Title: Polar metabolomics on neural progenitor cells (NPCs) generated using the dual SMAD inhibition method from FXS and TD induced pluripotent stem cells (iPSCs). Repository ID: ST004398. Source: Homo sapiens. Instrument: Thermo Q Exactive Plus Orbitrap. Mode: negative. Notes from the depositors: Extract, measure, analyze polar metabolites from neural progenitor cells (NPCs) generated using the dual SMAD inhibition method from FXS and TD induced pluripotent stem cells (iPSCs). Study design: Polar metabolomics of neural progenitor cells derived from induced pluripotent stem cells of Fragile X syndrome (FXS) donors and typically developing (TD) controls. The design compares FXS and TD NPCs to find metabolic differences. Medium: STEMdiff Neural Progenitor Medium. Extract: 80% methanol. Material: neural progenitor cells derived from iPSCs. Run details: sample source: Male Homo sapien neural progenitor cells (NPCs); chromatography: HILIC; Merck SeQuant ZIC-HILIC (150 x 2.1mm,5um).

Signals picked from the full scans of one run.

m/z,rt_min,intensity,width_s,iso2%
127.014,8.30,1.7e5,6,-
141.066,8.30,1.7e5,30,-
207.088,8.30,1.6e5,10,-
160.070,8.30,1.6e5,6,-
93.044,8.30,1.5e5,7,-
126.018,8.30,1.5e5,14,-
96.044,8.30,1.4e5,10,-
167.057,8.30,1.4e5,10,-
305.063,8.30,1.4e5,7,-
167.043,8.32,1.0e6,21,-
193.072,8.32,4.0e5,10,-
95.060,8.32,2.6e5,13,-
172.070,8.32,2.5e5,8,-
246.100,8.32,2.4e5,10,-
190.061,8.32,2.3e5,16,-
220.084,8.32,2.2e5,7,-
487.179,8.32,2.1e5,8,-
269.116,8.32,2.1e5,14,-
192.077,8.32,1.7e5,10,-
124.039,8.32,1.6e5,27,-
259.095,8.32,1.5e5,6,-
245.079,8.32,1.4e5,6,-
229.073,8.32,1.4e5,10,-
240.100,8.32,1.3e5,11,-
281.116,8.32,1.2e5,8,-
299.098,8.33,5.5e5,6,4
337.078,8.35,4.2e5,7,-
364.089,8.35,2.7e5,8,-
341.109,8.35,2.6e5,12,-
353.073,8.35,2.2e5,7,-
153.028,8.35,2.2e5,11,-
117.054,8.35,1.7e5,14,-
335.095,8.35,1.3e5,8,-
144.066,8.37,7.0e5,11,-
496.111,8.37,2.2e5,7,-
431.091,8.37,2.1e5,10,-
83.012,8.37,1.3e5,8,-
377.002,8.37,1.8e5,10,-
471.106,8.37,1.7e5,10,-
474.115,8.37,1.5e5,8,-
138.066,8.39,6.4e5,7,-
170.045,8.39,4.6e5,11,-
302.100,8.39,2.5e5,8,-
342.997,8.39,1.8e5,6,-
101.034,8.39,1.5e5,13,-
330.054,8.39,1.3e5,10,-
198.954,8.39,1.3e5,6,-
412.032,8.39,1.3e5,10,-
264.023,8.40,1.5e5,8,-
265.020,8.42,6.8e5,8,-
329.062,8.42,3.2e5,18,-
350.041,8.42,2.5e5,7,-
172.957,8.42,2.4e5,16,-
658.115,8.42,1.2e5,7,-
74.023,8.44,1.1e6,4,-
193.035,8.44,1.7e5,20,-
657.125,8.45,5.2e5,14,-
243.063,8.45,1.4e5,13,-
204.051,8.46,1.0e6,10,-
338.067,8.47,8.2e5,8,-
488.028,8.47,4.7e5,12,-
304.061,8.47,4.2e5,10,-
354.061,8.47,3.3e5,5,-
361.119,8.47,2.5e5,8,-
305.909,8.47,1.6e5,8,-
487.032,8.47,1.2e5,13,-
171.102,8.49,2.2e5,58,-
309.085,8.49,2.0e5,12,-
344.033,8.49,2.0e5,18,-
143.045,8.49,1.7e5,10,-
210.088,8.49,1.4e5,13,-
162.030,8.49,1.3e5,6,-
160.007,8.49,1.3e5,10,-
288.066,8.49,5.8e5,12,-
651.116,8.49,3.2e5,10,-
228.099,8.49,1.3e5,14,-
136.050,8.51,1.0e6,8,-
76.519,8.51,3.7e5,13,-
254.078,8.51,3.1e5,12,-
410.051,8.51,3.0e5,11,-
205.073,8.51,1.9e5,6,-
129.540,8.51,1.2e5,6,-
303.488,8.52,1.3e5,11,-
459.087,8.53,3.0e5,7,-
305.046,8.53,2.0e5,7,-
170.996,8.53,1.7e5,17,-
72.992,8.53,1.6e5,7,-
308.694,8.53,1.4e5,4,-
303.493,8.53,1.3e5,9,-
498.104,8.53,1.2e5,13,-
475.099,8.54,2.7e5,7,-
295.094,8.54,1.5e5,10,-
306.244,8.54,1.3e5,11,-
135.029,8.56,4.9e5,16,-
382.100,8.56,2.2e5,8,-
143.070,8.56,1.9e5,18,-
488.163,8.56,1.8e5,7,-
158.126,8.56,1.4e5,10,-
378.098,8.56,1.4e5,8,-
103.998,8.56,1.3e5,14,-
481.069,8.56,1.2e5,7,-
497.096,8.56,2.9e5,7,-
306.038,8.56,1.4e5,9,-
475.114,8.56,1.4e5,4,-
78.958,8.58,5.8e5,7,-
99.055,8.58,1.2e5,13,-
521.133,8.59,6.1e5,7,-
315.069,8.59,3.4e5,7,-
337.063,8.59,3.1e5,7,-
543.115,8.59,1.9e5,8,-
306.022,8.59,1.5e5,3,-
529.119,8.59,1.4e5,6,-
168.027,8.61,1.0e6,13,-
152.046,8.61,7.8e5,4,-
99.019,8.61,6.9e5,13,-
147.042,8.61,6.2e5,11,-
228.089,8.61,5.6e5,4,-
225.089,8.61,4.6e5,4,29
218.067,8.61,4.4e5,10,-
243.100,8.61,3.6e5,10,-
230.068,8.61,3.1e5,6,-
232.084,8.61,3.0e5,6,-
229.084,8.61,2.9e5,6,-
230.104,8.61,2.8e5,4,-
241.084,8.61,2.7e5,20,-
226.073,8.61,2.6e5,7,-
255.100,8.61,2.4e5,4,-
246.099,8.61,2.2e5,3,-
253.084,8.61,2.1e5,3,-
264.109,8.61,2.1e5,11,-
244.084,8.61,2.0e5,7,-
223.073,8.61,1.9e5,6,-
186.025,8.61,1.8e5,8,-
79.029,8.61,1.7e5,7,-
337.051,8.61,1.6e5,4,-
268.095,8.61,1.6e5,6,-
257.079,8.61,1.5e5,6,-
248.079,8.61,1.5e5,9,-
327.997,8.61,1.5e5,6,-
258.100,8.61,1.4e5,4,-
331.046,8.61,1.3e5,6,-
231.088,8.61,1.3e5,11,-
222.078,8.61,1.3e5,6,-
227.068,8.61,1.3e5,8,-
281.115,8.61,1.3e5,4,-
242.068,8.61,1.3e5,6,-
260.115,8.61,1.3e5,4,-
250.085,8.61,1.2e5,6,-
271.095,8.61,1.2e5,24,-
468.130,8.61,2.8e5,12,-
285.082,8.61,2.0e5,7,-
511.125,8.61,1.4e5,6,-
130.086,8.63,7.5e5,82,-
174.113,8.63,5.6e5,7,-
383.084,8.63,2.6e5,6,-
489.143,8.63,2.2e5,7,-
122.032,8.63,1.9e5,102,-
331.055,8.63,1.7e5,7,-
145.190,8.63,1.2e5,8,-
104.034,8.65,1.1e6,13,-
343.076,8.65,6.7e5,8,-
87.044,8.65,5.7e5,17,-
397.115,8.65,3.3e5,10,-
316.085,8.65,3.3e5,7,-
629.232,8.65,2.0e5,6,-
329.112,8.68,1.1e6,8,2
95.960,8.68,1.0e6,6,-
159.029,8.68,7.0e5,13,-
172.929,8.68,3.4e5,11,-
175.161,8.68,3.2e5,11,-
115.022,8.68,2.9e5,10,-
92.032,8.68,2.5e5,21,-
157.032,8.68,2.3e5,13,-
96.992,8.68,2.2e5,8,-
72.008,8.68,2.1e5,13,-
187.098,8.68,1.8e5,14,-
244.120,8.68,1.3e5,4,-
357.107,8.70,1.7e5,9,-
185.154,8.70,1.7e5,23,-
141.029,8.70,1.5e5,16,-
226.048,8.70,1.3e5,11,-
152.011,8.72,1.0e6,11,-
133.039,8.72,6.1e5,14,-
119.024,8.72,6.0e5,14,-
190.073,8.72,5.7e5,17,-
135.055,8.72,5.5e5,14,-
80.964,8.72,5.0e5,4,-
174.027,8.72,4.9e5,8,-
162.077,8.72,3.4e5,14,-
371.071,8.72,3.1e5,8,4
115.014,8.72,2.7e5,11,-
299.113,8.72,2.2e5,10,-
240.089,8.72,2.1e5,21,-
695.244,8.72,1.3e5,7,-
180.040,8.72,1.3e5,11,-
351.094,8.73,1.3e5,13,-
243.075,8.73,1.3e5,11,-
93.008,8.75,1.0e6,11,-
90.008,8.75,9.4e5,13,-
149.046,8.75,8.3e5,14,-
